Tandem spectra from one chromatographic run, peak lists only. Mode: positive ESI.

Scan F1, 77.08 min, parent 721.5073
703.6964 [100]
183.9621 [34]
661.5941 [32]
702.7533 [20]
704.7208 [18]
685.7889 [10]
645.4285 [9]
660.7686 [9]
665.4760 [8]
662.6809 [8]

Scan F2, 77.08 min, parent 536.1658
299.0623 [100]
281.0516 [75]
415.0372 [58]
149.0451 [49]
476.8709 [19]
344.9767 [17]
359.0288 [16]
167.0555 [13]
223.0639 [12]
221.0847 [12]

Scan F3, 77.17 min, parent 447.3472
289.0345 [100]
141.0392 [76]
307.1183 [33]
85.0839 [16]
99.0771 [14]
148.9930 [5]
429.4341 [1]
166.9488 [1]
430.9421 [1]

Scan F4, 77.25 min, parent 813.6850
183.9982 [100]
795.7532 [36]
628.6650 [11]
796.7617 [5]
778.1366 [3]
794.8530 [3]
755.6678 [3]
754.6104 [3]
695.7621 [2]
753.8135 [2]

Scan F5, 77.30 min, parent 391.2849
279.1396 [100]
149.0060 [98]
113.0988 [30]
260.9788 [22]
166.9638 [21]
373.3191 [11]
233.1500 [2]
374.3324 [2]
345.2732 [1]

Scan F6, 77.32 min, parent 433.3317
275.0644 [100]
289.0604 [92]
141.0526 [54]
127.0615 [48]
320.8911 [38]
322.9041 [33]
293.1403 [30]
85.0780 [29]
307.1342 [24]
415.2082 [23]

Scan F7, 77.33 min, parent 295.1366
237.0345 [100]
277.1898 [97]
259.1492 [16]
235.1515 [12]
123.1221 [9]
278.1222 [9]
238.1315 [8]
249.2361 [8]
149.0664 [7]
221.0624 [6]

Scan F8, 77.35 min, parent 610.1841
355.0701 [100]
285.0099 [29]
221.0844 [28]
299.0620 [20]
149.0450 [17]
281.0514 [13]
239.0948 [12]
400.9850 [11]
415.0371 [9]
418.9955 [7]

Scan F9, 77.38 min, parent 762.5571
100.1123 [100]
184.0735 [90]
551.3288 [17]
607.3917 [12]
495.2663 [8]
185.0772 [3]
663.4523 [3]
125.0000 [2]
186.0783 [1]

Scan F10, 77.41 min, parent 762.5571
663.4299 [100]
183.9755 [19]
607.3572 [10]
744.6940 [7]
664.0480 [3]
743.7328 [2]
577.6576 [2]
745.7926 [1]
704.5779 [1]
184.8743 [1]

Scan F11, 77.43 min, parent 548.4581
100.1123 [100]
101.1155 [15]
95.0856 [4]
109.1021 [4]
306.1433 [3]
281.2253 [3]
113.0601 [2]
178.9986 [2]
381.7274 [2]
317.8375 [2]

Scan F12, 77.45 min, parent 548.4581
530.5386 [100]
449.4347 [51]
531.4778 [35]
448.3456 [20]
488.3622 [18]
418.2248 [14]
490.4451 [12]
460.5342 [10]
305.1782 [9]
306.1232 [9]

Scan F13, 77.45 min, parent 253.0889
168.9842 [100]
108.9267 [90]
132.9631 [26]
211.0310 [15]
126.9372 [14]
116.9682 [11]
195.0360 [8]
100.1123 [6]
150.9738 [5]
95.0857 [4]

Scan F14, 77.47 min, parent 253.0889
211.0040 [100]
235.1548 [47]
195.0246 [20]
193.0178 [16]
169.0242 [11]
151.0594 [5]
207.1281 [4]
181.2182 [3]
137.0763 [3]
109.1046 [3]

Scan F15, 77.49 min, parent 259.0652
241.0926 [100]
217.1235 [81]
199.0736 [56]
242.1454 [39]
231.1437 [31]
215.2003 [20]
201.0536 [15]
177.1078 [14]
59.0788 [14]
185.0230 [14]

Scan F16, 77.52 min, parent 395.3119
377.2966 [100]
359.2902 [19]
335.2618 [17]
151.0743 [13]
378.1961 [11]
193.1315 [9]
109.1104 [9]
123.0491 [9]
337.2081 [8]
165.1362 [8]

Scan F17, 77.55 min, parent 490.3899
391.2076 [100]
472.4063 [82]
490.3864 [73]
473.2956 [54]
445.2912 [28]
430.3697 [21]
455.3798 [18]
432.3522 [14]
454.4006 [8]
431.1648 [8]

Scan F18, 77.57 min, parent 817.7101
183.9794 [100]
799.7231 [45]
185.0756 [16]
800.7245 [10]
186.0695 [6]
781.7144 [5]
759.6307 [5]
798.9707 [4]
757.6888 [3]
677.5621 [2]

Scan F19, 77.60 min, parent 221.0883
221.0882 [100]
118.9839 [59]
161.0308 [42]
179.0415 [14]
104.9683 [7]
116.9683 [5]
132.9995 [4]
102.9527 [2]
90.9526 [1]
136.9946 [1]

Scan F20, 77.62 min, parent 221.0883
203.1335 [100]
161.0186 [32]
165.1200 [14]
163.2097 [9]
193.1279 [9]
123.0487 [9]
179.0833 [8]
204.1065 [8]
175.1980 [7]
147.1518 [6]

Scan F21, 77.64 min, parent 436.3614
391.2924 [100]
100.1257 [71]
418.3725 [25]
419.3197 [16]
390.4290 [6]
324.9844 [6]
322.9893 [5]
376.3077 [5]
400.4041 [4]
337.2583 [4]

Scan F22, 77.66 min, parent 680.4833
662.4328 [100]
663.4606 [31]
624.4088 [25]
620.3716 [9]
622.5568 [7]
645.5640 [6]
606.4730 [6]
635.5805 [5]
644.6643 [5]
623.2926 [4]

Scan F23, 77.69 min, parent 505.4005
487.4523 [100]
488.4503 [27]
505.4081 [27]
447.2868 [18]
445.4240 [13]
486.8401 [11]
469.3759 [9]
391.2647 [8]
460.3541 [8]
496.8668 [8]

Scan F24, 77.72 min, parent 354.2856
103.0540 [100]
175.0617 [67]
337.2471 [30]
336.3906 [7]

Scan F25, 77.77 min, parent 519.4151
501.3910 [100]
459.3548 [17]
502.3385 [14]
461.2492 [13]
420.3284 [10]
483.4654 [10]
500.4345 [9]
503.0184 [9]
443.1920 [8]
445.4771 [8]

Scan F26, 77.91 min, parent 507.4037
462.3441 [100]
489.4114 [89]
449.5253 [15]
490.3263 [15]
461.2772 [13]
447.3057 [13]
471.4602 [11]
448.3776 [9]
445.4111 [4]
432.7973 [4]

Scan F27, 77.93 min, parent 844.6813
184.0153 [100]
826.8668 [34]
827.7778 [10]
784.7106 [5]
184.9586 [4]
659.7373 [4]
826.0878 [3]
786.7081 [3]
661.7834 [2]
606.4514 [2]

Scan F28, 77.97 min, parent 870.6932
183.9826 [100]
852.6910 [55]
853.8687 [24]
812.5654 [9]
813.6072 [6]
810.7174 [5]
599.6732 [5]
597.5258 [5]
854.6185 [5]
811.7754 [4]

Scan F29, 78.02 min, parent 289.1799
271.1556 [100]
229.0563 [62]
106.0943 [57]
272.1534 [25]
228.2057 [22]
243.2296 [12]
247.2573 [11]
253.2243 [10]
230.1165 [10]
231.1539 [10]

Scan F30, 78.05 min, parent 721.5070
184.0733 [100]
185.0766 [15]
100.1124 [8]
653.3848 [4]
470.5559 [4]
226.8913 [4]
669.3975 [4]
708.6817 [3]
501.5149 [3]
587.8839 [3]

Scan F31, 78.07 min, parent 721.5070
703.6510 [100]
661.5621 [55]
184.0566 [42]
663.4865 [39]
704.7072 [25]
645.4788 [22]
591.3608 [15]
519.5185 [14]
689.5792 [13]
664.4064 [12]

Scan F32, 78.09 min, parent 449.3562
291.1151 [100]
141.0415 [79]
290.1464 [77]
431.3433 [69]
142.0677 [50]
309.1345 [34]
289.1488 [33]
308.1317 [30]
99.0736 [21]
143.1318 [12]

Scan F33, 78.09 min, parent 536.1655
299.0624 [100]
281.0518 [81]
149.0451 [59]
415.0374 [42]
344.9769 [27]
417.8578 [17]
359.0293 [15]
221.0848 [13]
476.8708 [13]
167.0556 [12]

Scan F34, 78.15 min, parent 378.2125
360.2242 [100]
361.1836 [63]
100.1359 [21]
343.2466 [18]
115.0592 [16]
318.3746 [15]
315.1490 [15]
320.2594 [15]
97.0818 [14]
99.0989 [13]

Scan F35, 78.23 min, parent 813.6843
184.0325 [100]
795.6514 [36]
628.5353 [11]
755.6096 [3]
777.6957 [3]
796.8115 [2]
619.0164 [2]
754.7527 [2]
753.6389 [2]
771.7147 [2]

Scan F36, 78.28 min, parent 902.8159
603.5765 [100]
885.8356 [26]
601.5862 [18]
605.5635 [13]
884.8666 [5]
602.6367 [5]
867.8981 [3]
604.5020 [3]
629.6033 [2]
575.6058 [2]

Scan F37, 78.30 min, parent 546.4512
447.3006 [100]
529.4499 [20]
528.4249 [15]
446.3340 [4]
511.2090 [3]
501.2701 [2]
538.0560 [2]
416.3999 [2]
510.5219 [2]
278.1103 [2]

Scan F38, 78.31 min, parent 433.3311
289.1412 [100]
275.0592 [99]
141.0928 [68]
127.0611 [64]
320.9565 [50]
322.9358 [38]
85.0863 [31]
293.1698 [31]
307.2107 [24]
415.3585 [22]

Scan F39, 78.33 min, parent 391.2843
148.9430 [100]
279.0966 [100]
113.0219 [36]
260.9895 [23]
166.9915 [21]
71.0938 [15]
373.2628 [12]
374.2792 [3]
333.1783 [2]
233.1281 [2]

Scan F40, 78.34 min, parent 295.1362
237.0318 [100]
277.1937 [76]
235.1395 [14]
259.2086 [12]
149.0794 [7]
249.2015 [7]
123.0201 [7]
253.1531 [6]
238.0354 [6]
278.2286 [6]

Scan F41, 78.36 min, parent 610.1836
355.0704 [100]
285.0101 [31]
221.0845 [29]
299.0622 [20]
149.0450 [17]
281.0515 [14]
400.9856 [13]
239.0950 [12]
415.0374 [9]
418.9962 [7]

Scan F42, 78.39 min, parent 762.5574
184.0735 [100]
100.1124 [94]
551.3287 [14]
607.3915 [11]
495.2660 [7]
185.0771 [3]
663.4543 [3]
124.9999 [2]
186.0777 [1]

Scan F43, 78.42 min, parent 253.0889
168.9842 [100]
108.9267 [46]
211.0310 [21]
132.9631 [16]
126.9373 [11]
195.0363 [8]
116.9683 [5]
100.1123 [5]
150.9737 [5]
235.1676 [3]

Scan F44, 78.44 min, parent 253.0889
211.0019 [100]
235.1582 [62]
195.0266 [18]
193.0103 [16]
217.1459 [12]
169.0029 [7]
207.2414 [5]
197.1129 [4]
150.9535 [3]
177.1250 [3]

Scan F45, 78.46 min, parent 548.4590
100.1123 [100]
101.1157 [13]
123.0810 [5]
109.1011 [4]
393.8513 [4]
255.0957 [3]
92.0058 [2]

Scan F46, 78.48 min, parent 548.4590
530.5056 [100]
531.4153 [55]
449.3527 [43]
488.3969 [20]
512.4487 [17]
529.8441 [16]
503.4785 [16]
475.4871 [15]
448.3499 [14]
490.5674 [13]

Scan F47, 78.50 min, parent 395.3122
377.3173 [100]
335.2326 [27]
359.3347 [27]
378.2888 [19]
165.1701 [14]
123.0908 [13]
151.0961 [13]
337.2160 [11]
349.3493 [10]
95.1150 [9]

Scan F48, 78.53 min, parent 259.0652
241.1639 [100]
217.0600 [34]
242.1322 [33]
199.1907 [29]
173.0319 [17]
215.1683 [17]
203.0594 [11]
216.1143 [11]
117.1018 [9]
115.0650 [8]

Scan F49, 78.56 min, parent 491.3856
473.3589 [100]
431.3722 [32]
435.1274 [23]
474.2675 [19]
433.4024 [16]
403.3213 [10]
392.3532 [9]
455.3811 [8]
446.4046 [8]
333.2649 [8]

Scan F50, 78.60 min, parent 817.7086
184.0177 [100]
799.6564 [46]
185.0111 [18]
757.5818 [8]
800.5486 [7]
186.0300 [4]
759.5627 [3]
758.6470 [3]
676.7026 [3]
781.8229 [3]

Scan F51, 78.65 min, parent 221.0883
118.9839 [100]
221.0878 [90]
161.0307 [54]
179.0414 [19]
104.9682 [11]
116.9683 [8]
132.9995 [6]
102.9526 [5]
90.9525 [3]
136.9945 [3]

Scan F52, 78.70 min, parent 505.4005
487.4676 [100]
459.8558 [28]
488.3863 [23]
497.0416 [21]
469.3905 [13]
445.4326 [11]
461.3951 [10]
337.2682 [8]
373.0643 [7]
406.4142 [7]

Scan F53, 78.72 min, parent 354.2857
103.0703 [100]
175.1033 [68]
337.2538 [27]
335.4095 [2]
100.0933 [1]
294.2061 [1]

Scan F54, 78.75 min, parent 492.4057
448.3226 [100]
447.3900 [14]
475.3815 [11]
433.3719 [3]
435.2383 [2]
476.4285 [1]
457.3698 [1]
437.1925 [1]

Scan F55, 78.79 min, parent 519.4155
501.4024 [100]
502.3698 [27]
459.3736 [22]
461.4069 [16]
483.4874 [11]
420.2892 [10]
443.1083 [8]
445.4139 [7]
460.5586 [7]
447.3377 [7]

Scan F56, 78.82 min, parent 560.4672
560.4741 [100]
542.4270 [97]
461.3061 [92]
543.4078 [60]
443.3104 [17]
500.3053 [16]
502.4644 [13]
447.2319 [13]
551.8754 [12]
486.5252 [10]

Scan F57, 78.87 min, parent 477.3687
459.3943 [100]
460.2782 [22]
419.3208 [14]
417.3263 [12]
403.2811 [11]
441.4219 [8]
401.3721 [7]
431.4545 [6]
137.0555 [6]
421.2229 [6]

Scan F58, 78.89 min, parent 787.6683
183.9982 [100]
769.7271 [43]
727.5662 [8]
770.5120 [6]
769.0529 [5]
729.6760 [4]
728.7533 [4]
751.7716 [4]
741.5909 [3]
185.0242 [3]

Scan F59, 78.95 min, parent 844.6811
184.0024 [100]
826.7405 [28]
827.7183 [6]
185.0892 [5]
784.6486 [4]
659.5790 [3]
786.6758 [3]
769.6228 [2]
573.5857 [2]
809.0581 [2]

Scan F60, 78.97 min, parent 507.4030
462.3349 [100]
489.4218 [97]
461.3986 [21]
447.3503 [18]
450.0265 [16]
448.3061 [11]
490.4134 [8]
471.4929 [8]
419.1182 [8]
449.2493 [7]

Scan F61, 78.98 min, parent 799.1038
184.0735 [100]
429.0655 [19]
146.9821 [10]
100.1119 [9]
185.0774 [8]
593.5862 [7]
739.5609 [6]
109.1019 [5]
654.0561 [4]
314.9227 [4]

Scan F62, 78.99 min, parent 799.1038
739.6344 [100]
781.7540 [62]
780.9896 [48]
740.6838 [39]
184.0011 [27]
755.6442 [17]
763.7794 [15]
782.6302 [11]
429.1305 [11]
657.7168 [11]

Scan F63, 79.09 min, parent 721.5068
703.4980 [100]
661.6545 [52]
184.0830 [37]
663.4427 [33]
704.6617 [24]
647.6063 [20]
633.5602 [18]
685.5164 [17]
597.7134 [11]
645.4064 [11]

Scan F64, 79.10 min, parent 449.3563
291.1299 [100]
290.0925 [84]
431.3585 [74]
141.0152 [71]
142.0548 [51]
289.0144 [33]
309.1967 [27]
308.1188 [24]
99.1042 [17]
432.2830 [14]

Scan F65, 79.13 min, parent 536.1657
299.0620 [100]
281.0514 [75]
149.0450 [71]
344.9764 [34]
417.8575 [18]
167.0554 [16]
415.0374 [15]
359.0288 [13]
221.0844 [11]
326.9660 [8]

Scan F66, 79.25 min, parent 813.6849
183.9624 [100]
795.7164 [30]
628.6125 [12]
753.4229 [5]
796.6343 [4]
794.9478 [3]
754.6289 [2]
619.0011 [2]
755.6753 [1]
673.6525 [1]

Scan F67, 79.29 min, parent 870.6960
183.9400 [100]
852.8590 [27]
853.7932 [19]
812.6216 [9]
685.6475 [9]
852.1464 [7]
785.5979 [6]
549.5422 [6]
810.6049 [6]
573.5020 [5]

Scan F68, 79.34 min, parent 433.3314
275.0723 [100]
289.0801 [97]
141.0821 [63]
127.0739 [54]
320.8962 [46]
322.8836 [37]
293.1442 [25]
307.1448 [23]
415.3098 [21]
149.0039 [19]

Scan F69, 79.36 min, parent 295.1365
237.0316 [100]
277.1259 [90]
259.2057 [16]
235.1266 [12]
123.0826 [8]
253.0513 [8]
249.2513 [6]
149.1109 [6]
137.0951 [5]
278.1659 [5]

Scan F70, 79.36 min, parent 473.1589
195.0363 [100]
116.9683 [34]
237.0833 [16]
361.1578 [16]
103.0757 [10]
305.0948 [8]
417.2211 [8]
267.1196 [5]
123.0420 [5]
100.1125 [4]

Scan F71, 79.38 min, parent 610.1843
355.0704 [100]
285.0101 [31]
221.0846 [27]
299.0621 [19]
149.0451 [16]
281.0515 [16]
239.0952 [14]
400.9852 [11]
283.2640 [9]
415.0370 [8]

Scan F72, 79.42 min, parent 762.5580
184.0735 [100]
100.1124 [78]
551.3286 [13]
607.3918 [8]
495.2671 [6]
185.0771 [4]
124.9999 [3]
663.4551 [2]
186.0779 [1]

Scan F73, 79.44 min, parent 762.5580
663.4370 [100]
184.0231 [28]
744.7495 [7]
607.4413 [7]
664.0713 [5]
745.7059 [2]
702.6426 [2]
577.6204 [2]
664.8268 [2]
717.5549 [2]

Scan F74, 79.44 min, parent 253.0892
168.9842 [100]
108.9268 [65]
132.9630 [21]
211.0313 [16]
126.9372 [15]
116.9684 [8]
195.0364 [7]
100.1124 [7]
150.9738 [5]
217.1586 [4]

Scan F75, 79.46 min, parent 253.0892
210.9855 [100]
235.1670 [56]
195.0436 [24]
193.1014 [15]
217.1036 [11]
169.0662 [7]
207.1487 [6]
197.1612 [5]
151.0957 [4]
123.1668 [3]

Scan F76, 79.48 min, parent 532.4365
515.3596 [100]
514.3929 [51]
433.2863 [37]
474.4790 [10]
472.4738 [10]
497.3751 [7]
473.3720 [6]
490.5826 [5]
400.2888 [5]
471.7487 [5]

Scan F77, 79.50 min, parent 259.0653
241.1700 [100]
242.1257 [51]
199.1016 [40]
217.0659 [38]
175.1322 [29]
201.1376 [15]
149.1017 [14]
203.1328 [12]
147.0947 [9]
223.1191 [9]

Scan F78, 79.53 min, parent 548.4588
530.3909 [100]
449.3286 [43]
531.3525 [40]
490.5861 [17]
418.2639 [15]
488.4432 [15]
475.3657 [15]
448.4803 [15]
305.1691 [11]
306.0884 [10]

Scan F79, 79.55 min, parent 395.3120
377.2870 [100]
359.3141 [28]
335.2487 [26]
378.3128 [21]
109.0276 [15]
193.1835 [14]
151.1302 [12]
337.3840 [12]
123.1045 [10]
191.0847 [9]

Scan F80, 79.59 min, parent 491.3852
473.3816 [100]
431.3255 [21]
474.2541 [20]
435.1967 [13]
455.3765 [13]
392.3725 [11]
433.2570 [9]
417.3521 [9]
450.0282 [9]
333.1981 [8]

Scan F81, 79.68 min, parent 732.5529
184.0061 [100]
714.6562 [23]
715.5233 [16]
591.6260 [5]
672.3127 [5]
696.5580 [4]
674.4862 [3]
364.3367 [3]
697.5011 [2]
633.6598 [2]

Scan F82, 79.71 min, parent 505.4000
487.4966 [100]
445.3928 [54]
447.2974 [43]
496.8068 [38]
488.5203 [32]
283.1537 [19]
497.5331 [16]
405.4722 [13]
469.5284 [13]
431.3147 [12]

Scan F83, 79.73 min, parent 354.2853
103.0741 [100]
175.0522 [71]
337.1945 [33]
336.3064 [7]
335.2471 [1]
100.1059 [1]

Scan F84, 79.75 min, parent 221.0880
221.0882 [100]
118.9840 [32]
161.0309 [29]
179.0415 [8]
104.9683 [4]
116.9683 [2]
132.9996 [2]
160.9270 [2]
102.9526 [1]
136.9945 [1]

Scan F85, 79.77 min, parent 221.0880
203.1293 [100]
161.1023 [40]
163.1147 [20]
175.1791 [16]
179.1017 [14]
193.2138 [11]
165.1276 [10]
177.1959 [8]
123.1352 [8]
162.0458 [7]

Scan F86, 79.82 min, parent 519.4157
501.4220 [100]
502.4134 [28]
459.3206 [23]
461.3165 [21]
483.4453 [13]
420.4151 [11]
445.3004 [9]
419.3230 [9]
503.2558 [9]
473.3611 [8]

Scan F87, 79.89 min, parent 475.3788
419.2394 [100]
457.3730 [82]
475.3775 [61]
289.2488 [27]
458.3131 [26]
317.1882 [22]
303.2097 [21]
363.1945 [20]
417.3454 [18]
307.2446 [17]

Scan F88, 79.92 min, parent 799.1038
184.0734 [100]
429.0668 [18]
146.9818 [12]
100.1122 [11]
739.5573 [7]
185.0769 [7]
428.0672 [6]
125.0004 [5]
195.0970 [5]
310.1584 [5]

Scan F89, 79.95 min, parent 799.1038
739.6322 [100]
781.7100 [87]
780.7133 [65]
740.5857 [35]
183.9756 [34]
755.5659 [24]
657.5953 [23]
763.5909 [22]
429.1064 [16]
605.2588 [12]

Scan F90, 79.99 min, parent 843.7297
183.9810 [100]
825.7789 [61]
783.7991 [10]
807.9160 [6]
658.5984 [6]
826.7070 [6]
784.7806 [6]
758.6531 [6]
769.7772 [4]
615.4506 [4]

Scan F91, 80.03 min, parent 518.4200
500.4538 [100]
501.4156 [73]
419.3492 [62]
473.3331 [51]
458.3522 [29]
483.3686 [28]
499.5094 [22]
459.3381 [20]
460.2153 [15]
475.5263 [13]

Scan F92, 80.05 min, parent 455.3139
437.3316 [100]
395.2042 [43]
438.3295 [42]
325.2460 [21]
267.1299 [18]
397.2750 [13]
209.0286 [12]
315.2859 [12]
356.1566 [11]
420.3987 [11]

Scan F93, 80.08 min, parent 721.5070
184.0734 [100]
185.0773 [14]
100.1117 [8]
572.3942 [4]
239.1310 [3]
234.1475 [3]
248.2467 [3]
198.1429 [3]
183.1816 [3]
337.8990 [3]

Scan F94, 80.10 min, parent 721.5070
703.6843 [100]
661.4901 [49]
183.9388 [42]
663.5398 [26]
703.0532 [20]
687.5094 [14]
605.3616 [14]
647.5760 [14]
437.2729 [13]
685.6334 [12]

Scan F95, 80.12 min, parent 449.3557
290.1517 [100]
291.1546 [89]
141.0763 [79]
431.3156 [73]
142.1071 [55]
289.0708 [40]
309.1962 [33]
308.2755 [33]
99.0900 [27]
85.1036 [23]

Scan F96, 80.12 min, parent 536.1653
299.0623 [100]
281.0516 [76]
149.0451 [56]
415.0372 [44]
344.9770 [22]
359.0291 [16]
417.8579 [13]
221.0846 [12]
223.0638 [11]
167.0556 [11]

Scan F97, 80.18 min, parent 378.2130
360.2751 [100]
361.2379 [92]
318.2074 [20]
99.0959 [19]
320.1561 [16]
359.4177 [15]
319.1159 [14]
343.2343 [14]
342.2545 [13]
248.1451 [12]

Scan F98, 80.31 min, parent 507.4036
489.4053 [100]
462.4138 [100]
447.3643 [23]
450.1579 [15]
490.3830 [14]
448.2906 [14]
471.5349 [14]
461.4564 [13]
449.4663 [10]
445.4260 [5]

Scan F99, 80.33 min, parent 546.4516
447.3302 [100]
529.4505 [21]
528.4035 [12]
446.5098 [5]
488.3247 [4]
486.2694 [3]
448.0242 [3]
461.3438 [2]
511.3951 [2]
502.3038 [1]

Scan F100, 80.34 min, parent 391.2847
279.0737 [100]
148.9526 [89]
113.0820 [32]
260.9842 [24]
166.9872 [24]
373.2307 [10]
233.1640 [2]
374.2498 [2]
289.1740 [2]
279.9003 [1]

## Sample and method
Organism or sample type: Mus musculus
MS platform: LTQ Orbitrap Velos Pro
Material: lung
Method: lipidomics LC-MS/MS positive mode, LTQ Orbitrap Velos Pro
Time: 2 days
Dataset: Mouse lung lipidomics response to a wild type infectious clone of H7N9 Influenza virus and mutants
